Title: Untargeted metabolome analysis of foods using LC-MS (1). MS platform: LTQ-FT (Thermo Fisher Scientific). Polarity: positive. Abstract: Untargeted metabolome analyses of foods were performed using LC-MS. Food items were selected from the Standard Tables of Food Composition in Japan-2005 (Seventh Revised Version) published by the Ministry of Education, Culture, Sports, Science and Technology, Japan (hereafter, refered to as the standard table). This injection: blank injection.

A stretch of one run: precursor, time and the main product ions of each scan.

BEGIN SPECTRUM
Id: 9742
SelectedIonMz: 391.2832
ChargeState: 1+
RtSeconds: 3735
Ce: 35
M/Z Intensity
113.1075 0.153
136.9201 0.271
148.9158 1.000
149.9528 0.812
161.0486 0.541
165.1666 0.141
167.0753 0.202
175.2205 0.199
208.9367 0.164
220.7751 0.226
279.9929 0.875
291.1859 0.214
305.2741 0.188
325.2446 0.191
339.1018 0.193
358.2653 0.228
374.0604 0.598
374.9541 0.221
END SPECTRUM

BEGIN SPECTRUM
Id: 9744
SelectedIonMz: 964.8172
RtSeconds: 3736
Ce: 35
M/Z Intensity
784.8656 0.729
947.1174 1.000
END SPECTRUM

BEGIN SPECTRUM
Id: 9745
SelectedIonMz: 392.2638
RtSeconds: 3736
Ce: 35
M/Z Intensity
148.9573 0.325
149.9532 1.000
167.0250 0.815
196.9978 0.392
207.1554 0.342
213.1854 0.227
256.8586 0.254
261.0154 0.284
278.7458 0.565
279.7574 0.866
290.2492 0.458
293.3004 0.248
320.0519 0.366
321.2594 0.224
343.2791 0.618
349.2190 0.438
357.2057 0.374
375.2929 0.240
END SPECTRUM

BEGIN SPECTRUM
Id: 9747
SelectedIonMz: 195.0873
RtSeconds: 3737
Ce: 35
M/Z Intensity
84.8876 0.013
121.0303 0.010
133.0812 0.076
134.8837 0.033
137.8609 1.000
139.0795 0.011
149.1018 0.010
150.9515 0.033
152.8947 0.022
153.9734 0.115
163.0734 0.071
177.0458 0.187
END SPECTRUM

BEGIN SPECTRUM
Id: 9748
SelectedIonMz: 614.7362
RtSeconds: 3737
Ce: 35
M/Z Intensity
414.3082 0.363
427.1299 0.593
578.2996 1.000
END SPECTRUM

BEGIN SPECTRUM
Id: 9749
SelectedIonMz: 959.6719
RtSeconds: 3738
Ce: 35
M/Z Intensity
285.9292 1.000
424.8591 0.216
859.8433 0.226
863.8940 0.273
900.6031 0.302
END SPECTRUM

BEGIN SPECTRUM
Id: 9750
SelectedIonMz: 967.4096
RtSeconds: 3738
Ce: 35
M/Z Intensity
661.3044 0.587
928.2483 1.000
END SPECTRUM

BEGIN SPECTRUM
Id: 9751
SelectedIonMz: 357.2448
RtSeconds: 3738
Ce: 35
M/Z Intensity
160.9392 0.022
167.1230 0.015
176.7956 0.023
184.9185 0.015
225.1055 0.031
248.9477 0.026
257.0885 0.038
274.2567 0.028
288.1801 0.021
300.1429 0.058
311.3100 0.025
316.1283 0.073
322.2597 0.081
326.1451 0.014
339.2747 1.000
339.9666 0.012
END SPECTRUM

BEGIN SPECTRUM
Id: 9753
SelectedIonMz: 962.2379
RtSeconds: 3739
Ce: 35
M/Z Intensity
534.6530 0.553
917.5984 1.000
943.5754 0.866
END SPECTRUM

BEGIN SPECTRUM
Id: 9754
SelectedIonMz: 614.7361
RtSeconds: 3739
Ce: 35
M/Z Intensity
214.9420 0.166
441.2705 0.283
559.2014 0.329
587.3082 0.510
596.1253 0.372
597.0714 1.000
END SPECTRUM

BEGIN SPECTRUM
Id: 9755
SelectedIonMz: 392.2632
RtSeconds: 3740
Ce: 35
M/Z Intensity
125.0438 0.054
135.1301 0.165
149.0492 1.000
150.0149 0.446
167.0196 0.086
189.1150 0.045
207.0432 0.154
215.2234 0.077
217.2521 0.128
225.2481 0.063
226.8984 0.077
231.2654 0.059
275.1100 0.072
279.3058 0.031
304.9623 0.081
318.1809 0.186
372.3901 0.221
END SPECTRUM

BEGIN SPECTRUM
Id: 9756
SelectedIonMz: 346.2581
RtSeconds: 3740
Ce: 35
M/Z Intensity
127.0620 0.048
165.0364 0.050
188.7913 0.047
195.0094 0.125
196.9001 0.057
212.9301 0.109
221.1671 0.053
225.1685 0.062
229.1318 0.058
243.0835 0.115
247.7760 0.069
275.2065 0.234
293.1741 0.372
297.1854 0.068
304.8721 0.058
311.2685 0.120
328.0333 1.000
329.0686 0.287
END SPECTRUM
